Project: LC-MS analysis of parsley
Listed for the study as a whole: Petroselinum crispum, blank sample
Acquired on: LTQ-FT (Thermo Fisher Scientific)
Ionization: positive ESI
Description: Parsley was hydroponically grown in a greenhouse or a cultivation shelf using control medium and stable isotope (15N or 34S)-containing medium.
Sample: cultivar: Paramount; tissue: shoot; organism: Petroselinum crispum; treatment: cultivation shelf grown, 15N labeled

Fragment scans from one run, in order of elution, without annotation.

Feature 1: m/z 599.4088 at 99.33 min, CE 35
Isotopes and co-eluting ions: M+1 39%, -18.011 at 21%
209.1951 11
233.1983 12
247.2909 9
275.2213 8
287.2541 9
299.2660 11
365.2962 14
377.4329 24
379.3063 8
383.3838 10
391.4644 9
413.4785 8
417.3303 16
431.4281 19
507.3985 12
541.3375 19
563.5206 17
581.4521 100

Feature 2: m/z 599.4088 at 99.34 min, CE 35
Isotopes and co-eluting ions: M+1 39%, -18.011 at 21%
209.2162 14
223.1635 8
233.1693 9
249.1350 9
299.1754 10
365.2986 11
377.4198 30
417.3360 18
431.3359 26
459.4184 10
507.5473 13
523.5539 9
541.4383 21
557.4812 13
563.5094 17
581.4773 100
582.5518 32
583.4695 12

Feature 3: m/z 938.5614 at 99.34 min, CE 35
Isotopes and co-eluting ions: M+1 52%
411.3322 7
417.2410 26
431.3816 8
435.2861 7
471.4097 13
575.5601 7
721.3627 10
739.4667 29
753.8133 15
755.7460 7
757.6923 8
878.1191 9
891.7667 10
903.0693 47
903.6721 100
919.6218 23
920.6443 18
921.8444 13

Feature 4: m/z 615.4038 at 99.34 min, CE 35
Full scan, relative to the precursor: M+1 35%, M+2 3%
221.1466 5
261.2584 5
273.1639 3
287.3559 4
299.2223 4
311.2614 4
351.4008 3
353.3118 3
377.3170 5
389.4384 4
429.3574 19
445.4670 4
447.3505 4
523.5002 3
539.6158 5
557.6361 17
579.4285 3
597.4204 100

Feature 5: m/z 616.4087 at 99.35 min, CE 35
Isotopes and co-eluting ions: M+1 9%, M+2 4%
221.0988 5
261.2659 9
285.2266 7
299.2819 6
311.2914 6
351.2683 5
377.3116 5
389.3384 5
429.3869 27
430.3677 7
445.3351 5
447.4672 5
523.2120 6
557.3384 19
558.5558 5
579.4861 5
597.5433 100
598.5157 39

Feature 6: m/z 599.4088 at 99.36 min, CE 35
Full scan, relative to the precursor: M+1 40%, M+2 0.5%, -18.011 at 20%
209.0626 14
221.0044 10
233.2451 12
247.2479 9
365.3649 9
377.3425 27
383.3956 8
413.2776 10
417.4362 16
431.3952 29
459.3729 11
499.3918 10
507.4531 11
523.4564 8
541.4542 18
557.5237 11
563.4814 20
581.5725 100

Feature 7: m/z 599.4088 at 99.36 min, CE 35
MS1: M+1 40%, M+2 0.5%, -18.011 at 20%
208.9177 13
221.1828 12
223.1820 9
233.1656 19
261.2100 12
299.3294 13
365.3795 11
377.3296 32
395.3984 11
417.3531 16
431.3748 26
459.4695 15
541.4198 23
557.4289 11
563.4967 24
581.4568 100
582.4732 43
583.3260 18

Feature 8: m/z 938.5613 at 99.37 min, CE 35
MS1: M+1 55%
387.1854 5
431.1988 6
471.3563 5
523.1481 3
557.5032 5
569.5449 3
617.5892 3
700.5529 3
721.5701 6
739.2237 15
777.0226 4
849.6669 4
863.9367 4
884.6859 7
903.4908 100
919.5788 31
920.6063 4
921.4948 3

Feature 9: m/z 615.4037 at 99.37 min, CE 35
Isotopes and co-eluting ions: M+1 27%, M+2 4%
221.1242 4
233.2119 3
247.1875 5
261.2235 4
273.3031 3
285.2938 4
287.3350 3
299.3381 4
377.3474 4
389.3565 4
429.3643 20
447.3354 4
509.2602 4
523.5057 4
539.5194 3
557.4698 19
579.4374 5
597.4136 100

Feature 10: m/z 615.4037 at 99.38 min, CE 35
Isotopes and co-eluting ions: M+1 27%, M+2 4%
221.1059 7
233.1550 5
247.2405 5
261.1549 7
287.3524 4
363.3723 5
377.3392 4
389.2580 7
429.3822 18
430.5056 5
447.2809 7
513.4542 4
523.5281 4
557.3568 18
558.4713 7
579.4691 6
597.5193 100
598.5272 35

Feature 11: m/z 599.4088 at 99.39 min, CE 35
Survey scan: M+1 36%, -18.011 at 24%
209.0717 16
233.0954 16
247.2793 19
261.1691 10
273.0850 9
299.2598 10
365.4070 17
377.3337 36
413.4092 13
417.3526 25
431.3730 33
459.4169 15
499.4564 12
507.5880 10
541.5113 22
563.5284 24
580.9527 26
581.6454 100

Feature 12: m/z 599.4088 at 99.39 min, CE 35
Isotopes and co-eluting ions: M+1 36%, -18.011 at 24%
209.1919 12
221.2694 12
233.2399 10
247.2000 11
365.2842 12
377.3254 35
391.1115 11
413.3569 11
417.3409 16
431.3370 31
459.2673 11
499.4247 12
507.4531 11
541.3807 22
563.3959 23
581.4676 100
582.5478 36
583.5486 12

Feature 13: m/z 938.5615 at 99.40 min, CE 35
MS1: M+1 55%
417.2588 11
418.0320 6
446.2616 4
608.0577 5
635.2676 4
703.5452 9
739.4245 16
765.5987 4
879.5502 5
885.2689 11
891.7224 8
894.8725 4
902.9930 14
903.6035 100
905.9848 8
919.7181 6
920.6904 8
921.3177 5

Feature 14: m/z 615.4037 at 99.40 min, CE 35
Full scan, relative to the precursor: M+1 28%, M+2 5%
221.1767 5
247.2877 4
261.3267 6
273.1991 4
285.2416 4
287.3453 4
299.2937 4
311.0536 4
337.3267 3
363.2658 4
377.2780 4
389.3821 5
429.3846 16
447.3429 5
539.4407 3
557.4002 15
579.5912 4
597.4361 100

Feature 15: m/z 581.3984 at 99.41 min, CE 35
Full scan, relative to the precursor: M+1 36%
209.1079 5
221.1388 6
247.2675 7
261.1799 7
269.2738 5
273.1343 7
299.3376 9
311.2424 7
335.2863 6
395.4126 13
413.3961 28
441.4100 5
481.3771 9
505.5131 13
523.4193 18
539.4159 11
562.7529 10
563.5749 100

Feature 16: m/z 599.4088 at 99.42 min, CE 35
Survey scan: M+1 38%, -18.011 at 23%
209.1110 10
233.1804 13
247.2521 10
249.1582 10
311.2978 10
353.3638 9
365.3470 16
377.3291 28
391.4044 9
413.3698 9
417.2957 17
431.4207 26
459.3923 12
523.4512 11
541.5766 21
557.5233 10
563.5677 16
581.5045 100

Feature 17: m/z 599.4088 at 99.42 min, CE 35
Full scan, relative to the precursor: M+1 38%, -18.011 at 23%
209.1324 15
221.1284 10
233.1863 13
365.3323 14
377.2495 24
378.4370 9
391.3483 10
413.3428 11
417.4329 18
431.3857 27
459.3466 14
499.4227 10
523.4947 9
541.4401 20
542.4918 9
563.4103 14
581.5167 100
582.5149 40

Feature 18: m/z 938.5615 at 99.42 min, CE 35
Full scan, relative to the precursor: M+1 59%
417.2968 18
433.0906 5
557.5172 5
575.6907 17
677.5642 5
685.8184 9
721.7089 6
739.1939 11
848.9471 8
867.7416 7
874.5784 6
885.1863 9
901.6501 7
902.8677 32
903.5334 100
906.3843 5
919.7310 13
921.0018 6

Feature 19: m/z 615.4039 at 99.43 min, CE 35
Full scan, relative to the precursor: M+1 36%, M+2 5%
221.2054 4
247.2536 4
261.2601 6
285.2568 4
299.2693 4
311.3167 4
371.3341 3
375.3091 3
377.3828 5
389.3544 4
429.3019 19
445.3615 4
447.3192 5
539.4843 4
557.4600 17
596.8011 10
597.5048 100
598.3895 4

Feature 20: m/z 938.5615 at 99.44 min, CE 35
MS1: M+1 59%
453.2720 1
471.3383 3
489.2457 1
557.6508 2
575.5731 3
635.4131 1
703.5489 1
721.5940 2
739.0044 4
739.6086 9
885.0632 2
885.6634 5
902.7623 5
903.4543 100

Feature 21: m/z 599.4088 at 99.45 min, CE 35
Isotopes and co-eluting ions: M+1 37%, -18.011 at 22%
209.0243 14
221.1845 10
223.1204 10
233.2626 10
365.4037 20
377.4089 33
383.2970 13
413.4124 17
417.3502 14
431.3675 23
499.5000 10
507.4665 12
523.5914 10
541.4433 25
557.5817 9
563.4417 19
580.9467 15
581.5912 100

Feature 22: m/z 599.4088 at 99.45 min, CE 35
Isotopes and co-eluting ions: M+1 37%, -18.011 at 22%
209.0954 9
221.2494 7
223.2422 7
275.2756 7
299.2263 8
365.3341 8
377.2457 27
378.2782 7
379.3471 7
417.4011 8
431.3975 20
459.4702 7
507.4641 8
541.4349 18
557.5208 7
563.4241 13
581.5182 100
582.5154 37

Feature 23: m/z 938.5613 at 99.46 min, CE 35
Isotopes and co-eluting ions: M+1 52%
417.2421 7
431.0609 5
435.3340 4
441.0187 3
457.9209 3
557.5565 5
575.5798 6
659.2437 3
721.5283 3
739.3491 17
782.0042 4
876.7900 3
877.9150 4
885.4301 8
894.2570 4
903.4794 100
919.6584 10
920.8882 8

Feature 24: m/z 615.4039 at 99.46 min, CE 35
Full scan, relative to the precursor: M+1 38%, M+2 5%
221.0945 4
247.2415 4
261.2911 4
273.2531 3
299.3101 5
353.2443 3
363.3452 4
364.3342 3
377.2567 4
389.4286 4
429.4247 15
445.4406 3
523.4965 5
539.4357 3
557.4993 13
579.4638 4
597.4149 100
598.3130 3

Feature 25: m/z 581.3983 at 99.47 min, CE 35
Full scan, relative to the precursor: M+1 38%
195.0173 5
209.1718 5
221.1110 6
269.2434 9
287.2310 5
311.3429 8
335.2455 6
363.1788 6
373.3065 7
395.3088 10
413.3616 29
481.4985 8
487.5040 6
505.4639 10
523.5679 15
539.4869 9
545.5284 5
563.4199 100

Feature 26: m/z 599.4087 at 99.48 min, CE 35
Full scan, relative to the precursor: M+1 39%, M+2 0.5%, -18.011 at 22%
209.0811 17
221.1172 13
233.1471 19
277.2505 10
287.1928 11
375.4060 11
377.3160 32
383.4459 11
391.4445 11
417.3387 19
431.3925 27
459.3731 18
499.4252 16
541.4731 29
557.6014 12
563.5547 28
580.8471 11
581.4656 100

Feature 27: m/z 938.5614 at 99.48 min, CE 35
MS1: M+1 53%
471.4003 3
557.6117 5
575.5001 7
611.4165 3
617.5378 2
722.8577 3
738.8106 3
739.6216 8
756.3500 2
849.6793 3
867.0604 3
878.1463 3
885.4266 9
894.7697 2
903.3956 100
904.0148 3
919.5336 7
920.7057 4

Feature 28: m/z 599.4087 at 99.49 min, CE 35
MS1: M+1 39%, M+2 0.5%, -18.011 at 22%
209.1540 9
221.0647 11
233.2020 18
247.2306 10
249.0979 10
299.3029 11
365.1174 14
377.2776 26
391.4205 12
413.3113 9
417.3735 15
431.3333 19
523.4880 10
541.4564 18
542.5054 10
563.4977 20
581.5076 100
582.5140 36

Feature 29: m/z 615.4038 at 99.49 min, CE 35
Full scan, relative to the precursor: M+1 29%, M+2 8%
221.1277 5
247.1893 6
261.1852 7
285.2442 5
287.1303 5
299.3420 4
377.2983 6
389.3437 7
429.4202 24
447.3787 6
523.4182 7
539.4308 5
555.3836 5
557.6350 15
579.6032 5
596.8994 21
597.5091 100
598.4701 4

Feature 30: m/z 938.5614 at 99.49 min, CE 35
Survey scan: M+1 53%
453.4246 1
471.4167 3
557.5842 2
575.5129 4
635.4733 1
703.6387 2
721.6285 4
738.8691 2
739.5620 10
867.6769 2
885.4338 9
903.3965 100

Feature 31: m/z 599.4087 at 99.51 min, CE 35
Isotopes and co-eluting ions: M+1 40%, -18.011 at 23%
209.1192 11
221.2139 11
233.0530 10
247.2268 9
273.3024 8
299.2745 9
311.3439 7
365.3970 11
377.3014 22
413.3014 10
417.4099 12
431.4398 25
459.3073 9
507.3779 12
523.5181 7
541.4665 21
563.4661 19
581.5287 100

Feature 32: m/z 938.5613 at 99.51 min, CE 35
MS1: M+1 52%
417.3612 4
471.4417 3
557.3958 2
575.5129 10
635.6542 3
721.5214 7
739.3604 18
756.8939 2
775.5721 2
833.4611 2
866.3078 3
867.5193 2
885.1331 6
885.7956 8
902.7208 11
903.5161 100
919.3314 3
920.3431 3

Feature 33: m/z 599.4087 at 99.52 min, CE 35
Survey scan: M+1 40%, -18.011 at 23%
209.1469 12
221.0942 12
233.1436 10
299.2294 9
377.2501 26
378.3440 8
391.2646 9
413.4158 10
417.3379 16
431.3332 25
459.4086 11
507.2576 9
523.4671 10
541.4617 17
563.4240 18
564.5650 9
581.5272 100
582.5399 25

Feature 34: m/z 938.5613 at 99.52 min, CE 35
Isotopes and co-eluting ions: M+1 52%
453.4010 1
471.4130 3
557.4038 2
575.4837 3
703.6841 2
721.5063 4
738.8646 2
739.5051 11
867.4772 2
885.4943 8
903.4300 100

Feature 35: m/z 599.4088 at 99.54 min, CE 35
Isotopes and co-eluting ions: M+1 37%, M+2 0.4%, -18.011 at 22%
233.1279 14
247.1895 11
273.0988 12
291.3554 10
299.2833 11
365.4189 17
377.3195 28
391.3359 10
413.3885 14
417.4491 17
431.3875 38
459.4230 14
499.4999 13
507.3063 12
541.4900 25
563.3937 26
580.8661 20
581.5250 100

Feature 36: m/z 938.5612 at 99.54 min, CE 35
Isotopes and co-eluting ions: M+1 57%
417.1384 2
431.3588 2
471.4649 7
557.5361 7
575.6262 5
593.8643 2
608.9487 2
617.6677 2
629.6398 2
721.5309 9
738.9358 4
739.5651 11
885.2369 5
885.8534 2
902.7163 6
903.3835 100
919.5675 4
920.3341 2

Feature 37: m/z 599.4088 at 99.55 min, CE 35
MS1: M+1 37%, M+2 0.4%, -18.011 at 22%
209.1249 9
221.2014 13
233.1943 12
365.3594 9
377.4171 26
391.3353 10
413.3135 9
417.3307 16
431.2908 28
432.4424 8
499.4789 9
507.3513 11
523.5781 10
541.4750 17
557.5081 10
563.4230 17
581.4546 100
582.4829 44

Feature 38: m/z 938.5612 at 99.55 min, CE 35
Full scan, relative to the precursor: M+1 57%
471.3774 3
557.4871 2
575.5221 3
635.4099 1
703.5329 1
721.5099 4
738.9428 2
739.5786 11
867.5913 2
885.4437 9
903.4332 100

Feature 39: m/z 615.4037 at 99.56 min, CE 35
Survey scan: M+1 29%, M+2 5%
221.0579 4
247.2523 5
261.2656 8
285.3151 4
287.3331 4
289.1576 4
299.3302 5
377.2769 5
387.4306 4
429.3992 19
445.3711 5
447.2867 6
523.3663 5
555.4993 6
557.5053 25
579.5126 6
596.9650 38
597.5714 100

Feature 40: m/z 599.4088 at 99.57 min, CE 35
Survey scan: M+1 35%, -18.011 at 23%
209.0294 12
233.1335 12
261.2090 8
285.3276 9
291.2504 10
365.3777 14
377.3469 25
383.3488 8
391.3193 8
417.3934 12
431.3771 25
459.4515 10
507.4053 8
523.4910 8
541.5549 19
557.6398 10
563.6061 17
581.4614 100

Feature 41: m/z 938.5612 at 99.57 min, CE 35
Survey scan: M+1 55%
417.1484 6
453.2964 2
471.3856 8
551.5543 2
557.7029 2
575.5982 5
635.2134 2
703.6147 3
709.5978 2
721.4971 2
739.5209 18
874.6038 2
885.1949 5
885.8879 3
901.7492 2
903.4471 100
904.1339 3
920.4391 4

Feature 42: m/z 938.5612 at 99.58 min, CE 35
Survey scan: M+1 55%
453.4946 1
471.3425 3
489.4028 1
557.5746 3
575.5732 5
635.4792 1
703.6328 2
721.5455 6
739.4254 15
867.6096 2
885.4334 10
903.3807 100

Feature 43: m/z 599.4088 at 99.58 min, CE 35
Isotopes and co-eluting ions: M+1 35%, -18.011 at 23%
209.1243 15
221.1486 10
233.1898 17
247.2197 12
365.3018 17
377.2108 37
391.3438 9
413.3688 12
417.2778 15
431.3486 26
507.5070 11
523.3883 11
541.5157 30
542.4968 9
557.5373 10
563.4846 22
581.4608 100
582.5025 38

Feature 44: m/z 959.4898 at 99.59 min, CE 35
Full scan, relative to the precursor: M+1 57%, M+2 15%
471.3348 14
483.7208 1
527.3853 20
543.4382 1
795.5397 100
870.8680 1
902.2242 1
905.3461 2
913.9504 1
922.6032 1
924.7753 1
940.9151 2

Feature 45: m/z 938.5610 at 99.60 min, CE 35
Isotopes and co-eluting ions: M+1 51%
417.2370 4
431.3511 1
435.3833 1
453.5368 2
471.2797 5
489.2944 1
557.6451 3
575.5256 7
635.5850 2
677.4841 1
703.4509 3
721.3550 6
739.4969 23
796.9562 1
867.4275 5
885.5277 12
903.4613 100
919.7794 3

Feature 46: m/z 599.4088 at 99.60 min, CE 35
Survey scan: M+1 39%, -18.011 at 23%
209.0943 13
221.1252 9
233.2355 14
249.0445 9
291.2421 9
299.2570 11
365.2762 12
377.3319 23
383.3947 13
413.4435 12
417.3862 21
431.3779 23
459.3356 13
507.4086 11
523.3796 11
541.4681 26
563.5683 19
581.4182 100

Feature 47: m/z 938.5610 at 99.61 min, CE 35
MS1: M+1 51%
471.3666 4
557.6021 2
575.6252 4
703.5625 2
721.5842 4
739.3747 14
867.3473 1
884.7856 1
885.5012 8
903.4424 100

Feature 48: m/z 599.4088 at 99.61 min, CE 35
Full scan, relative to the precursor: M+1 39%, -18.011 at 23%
221.0322 12
233.1028 10
273.2489 9
287.2034 11
311.2305 9
365.3303 16
377.3010 25
379.3317 9
413.2873 10
417.4535 16
431.3369 29
459.3270 13
507.3972 10
541.4954 26
557.5895 11
563.4971 21
581.4600 100
582.5192 46

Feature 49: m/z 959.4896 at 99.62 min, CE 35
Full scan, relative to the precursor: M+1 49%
471.2054 20
527.3005 31
557.6082 2
648.5110 1
680.6415 1
729.9034 1
769.0815 1
795.5685 100
811.0815 2
855.9870 1
857.5530 2
885.5927 1
898.6608 1
905.2510 1
941.0650 4
941.9151 1

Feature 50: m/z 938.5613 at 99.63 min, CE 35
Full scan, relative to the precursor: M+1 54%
417.4054 2
431.0007 2
449.2941 2
453.4517 1
471.4044 6
557.5652 2
575.5828 5
611.4858 2
685.6334 1
703.4590 1
721.4742 4
738.9583 3
739.5928 13
791.7383 1
885.4537 8
893.9567 2
903.3881 100
920.0182 3

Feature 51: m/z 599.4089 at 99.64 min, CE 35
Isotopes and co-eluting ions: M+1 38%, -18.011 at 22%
209.1636 10
233.1996 15
273.2427 9
287.2394 9
291.2544 15
292.2872 11
299.3139 14
365.2996 14
377.3818 32
413.4374 9
417.4352 14
431.4639 25
459.4034 12
507.5411 9
541.5046 18
563.5709 19
580.9540 19
581.5884 100

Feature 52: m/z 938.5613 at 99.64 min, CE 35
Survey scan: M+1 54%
453.3617 1
471.3667 3
557.5548 2
575.5728 4
635.4587 1
703.6628 2
721.6398 4
738.7356 1
739.5810 12
867.4451 2
885.1094 4
885.7276 6
903.4159 100

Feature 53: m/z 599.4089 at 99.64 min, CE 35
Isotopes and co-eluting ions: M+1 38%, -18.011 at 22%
209.1608 11
221.1563 10
233.2046 14
365.3856 13
377.3549 31
378.2931 12
391.3715 13
413.3492 12
417.4244 18
431.4047 29
459.3304 13
499.4957 14
507.3599 18
541.5546 27
557.4444 12
563.4553 18
581.4625 100
582.5059 38

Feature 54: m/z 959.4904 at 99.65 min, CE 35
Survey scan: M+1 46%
471.3077 13
527.3640 21
631.7032 1
789.5762 1
795.5767 100
825.8269 1
827.3883 1
872.9904 1
899.7023 2
901.8588 1
940.7334 2
941.7132 2

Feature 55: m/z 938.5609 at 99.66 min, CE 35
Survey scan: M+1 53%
417.1451 1
453.2563 2
471.2510 4
489.4385 2
557.5646 5
575.4781 5
635.3345 2
670.5851 1
703.4199 2
721.4135 6
739.3941 18
867.3829 2
885.5123 10
903.4727 100
920.9169 1

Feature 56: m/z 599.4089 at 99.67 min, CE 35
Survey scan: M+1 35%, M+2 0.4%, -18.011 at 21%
209.2287 13
233.1527 10
247.2535 11
249.1422 9
273.0387 12
291.2401 17
365.3137 10
377.2501 25
383.4054 14
413.4189 12
417.3746 12
431.4148 24
499.4898 11
507.4142 12
523.4769 9
541.6163 16
563.4891 14
581.4034 100

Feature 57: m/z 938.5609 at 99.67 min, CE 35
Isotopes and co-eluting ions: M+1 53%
453.4154 1
471.4612 4
557.6090 2
575.5166 4
703.5060 2
721.5764 4
739.4280 12
867.6520 1
885.4570 9
903.3978 100

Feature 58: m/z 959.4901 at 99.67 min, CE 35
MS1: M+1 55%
471.3844 15
527.3832 19
611.3379 1
613.6694 2
615.4527 1
631.5607 3
705.5366 1
795.4915 100
796.1708 2
923.6171 2
940.2473 2
940.8596 1
941.7947 2

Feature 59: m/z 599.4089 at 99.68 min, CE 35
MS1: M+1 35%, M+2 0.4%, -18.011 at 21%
209.1904 17
221.2582 9
232.9896 13
261.2838 12
299.2281 15
365.2748 13
377.2903 30
417.4775 16
431.3212 34
459.3742 10
507.3692 12
523.3433 10
541.5559 18
557.5827 10
563.3856 17
564.4906 11
581.4755 100
582.5812 41

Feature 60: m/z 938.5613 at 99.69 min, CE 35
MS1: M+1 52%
417.3809 1
418.3088 1
453.4688 3
471.5092 5
489.0720 1
539.5375 3
557.4180 2
575.4388 5
635.5212 2
703.6265 1
721.1216 3
721.7808 1
739.4105 17
867.5792 2
885.4745 9
903.4176 100
904.1177 1
919.9599 2

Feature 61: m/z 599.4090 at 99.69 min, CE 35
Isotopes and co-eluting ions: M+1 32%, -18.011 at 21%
209.1091 12
233.0552 12
247.1266 9
273.2480 11
291.2151 21
292.2964 10
299.2473 10
365.4460 12
377.3760 24
417.3519 17
431.3688 24
459.3192 8
499.4754 10
523.4003 9
541.4539 21
557.5845 8
563.4572 17
581.4976 100

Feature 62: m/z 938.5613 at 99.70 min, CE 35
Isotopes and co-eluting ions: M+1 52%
453.3945 1
471.3871 3
557.5691 2
575.4696 4
703.4990 2
721.5671 4
739.3690 13
867.6119 2
885.5566 9
903.4188 100

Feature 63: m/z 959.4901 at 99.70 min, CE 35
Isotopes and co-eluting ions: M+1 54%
321.2022 2
471.3201 18
527.3727 23
549.4993 2
624.7925 1
631.6159 2
663.5597 2
769.0953 1
777.4006 1
780.1225 1
795.5813 100
854.6254 2
905.3891 2
910.8485 1
913.8036 2
940.3616 2

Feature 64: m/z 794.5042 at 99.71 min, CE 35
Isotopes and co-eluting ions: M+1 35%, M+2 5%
498.1790 21
501.3620 19
574.5875 20
590.5477 32
613.4755 100
619.9427 37
622.4433 19
690.5959 21
691.3251 27
705.8284 41
712.5618 27
717.4184 30
734.7874 27
735.7018 27
744.5215 24
749.8143 35
775.7576 83
779.2755 21

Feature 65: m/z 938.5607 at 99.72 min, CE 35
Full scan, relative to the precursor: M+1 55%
417.1892 1
449.5198 1
453.2908 1
557.6747 2
575.5308 7
703.7413 2
721.0436 4
721.7131 2
739.4368 15
864.6312 1
867.4355 2
885.4971 13
893.0067 1
903.4332 100
919.3232 1
920.2541 2

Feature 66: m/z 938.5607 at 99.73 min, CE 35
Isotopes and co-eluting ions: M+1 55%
453.3127 1
471.4587 3
557.5757 2
575.5397 4
703.5627 1
721.6011 4
738.9504 2
739.5742 10
867.5242 2
885.4197 9
903.4138 100

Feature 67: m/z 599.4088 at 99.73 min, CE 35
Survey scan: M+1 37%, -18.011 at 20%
209.2076 12
233.2099 15
247.1848 10
249.1233 11
291.3089 23
292.2538 11
299.2560 10
377.4182 27
391.4110 10
417.4225 14
431.3784 29
459.4317 11
499.5145 11
507.3629 12
541.5327 20
563.5463 19
580.6432 12
581.5655 100

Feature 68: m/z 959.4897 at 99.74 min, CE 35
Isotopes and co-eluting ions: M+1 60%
420.7154 1
471.3529 17
527.3754 24
579.6984 1
671.8190 1
735.6603 1
795.5908 100
905.2104 2
905.8475 1
922.8103 1
923.8599 2
924.7907 2
930.5925 1

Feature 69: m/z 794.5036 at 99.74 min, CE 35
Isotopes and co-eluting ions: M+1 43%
325.3661 14
447.5377 16
518.3915 10
527.5286 19
547.5609 11
564.7237 12
576.7349 16
613.5273 100
621.5354 24
622.7758 17
630.7040 17
645.5634 16
726.4144 15
734.4362 14
735.8144 23
750.7905 12
775.7712 53
776.7303 16

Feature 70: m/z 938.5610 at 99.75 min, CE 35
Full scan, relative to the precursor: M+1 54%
417.2833 3
431.2855 2
471.4240 4
557.5805 2
575.5963 7
635.6894 1
657.3800 1
675.7727 2
703.6645 2
721.3610 8
739.4409 18
849.7253 1
867.2952 2
885.5552 12
893.4932 1
903.4369 100
919.8261 3
920.7499 2

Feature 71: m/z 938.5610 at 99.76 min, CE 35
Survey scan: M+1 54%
453.3646 1
471.4417 4
557.5100 2
575.5092 4
703.5523 3
721.5212 5
739.4476 15
867.4780 2
884.9075 1
885.5132 7
903.4056 100

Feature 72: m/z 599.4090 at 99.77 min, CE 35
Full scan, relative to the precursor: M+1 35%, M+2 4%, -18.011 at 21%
209.0092 13
233.1647 14
247.2758 13
291.2747 24
292.2574 19
299.3008 12
365.3401 13
377.3309 35
391.3710 15
417.4109 16
431.3900 30
459.4271 13
499.5184 11
507.5506 15
541.4714 21
563.5406 24
580.8292 21
581.5107 100

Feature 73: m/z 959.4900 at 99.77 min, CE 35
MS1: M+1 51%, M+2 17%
471.2628 22
523.3976 1
527.4062 22
631.6531 1
795.4847 100
858.9529 2
905.4725 3
940.3371 4
942.0100 1

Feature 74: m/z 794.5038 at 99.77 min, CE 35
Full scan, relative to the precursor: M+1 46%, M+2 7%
341.3099 10
419.2355 11
485.3666 10
593.4730 14
613.5863 100
627.1996 11
662.7607 13
687.5922 17
731.5430 14
732.5601 14
734.8325 18
738.0797 12
740.0513 12
749.0785 21
764.5024 22
775.6937 22
776.4028 59
777.0437 24
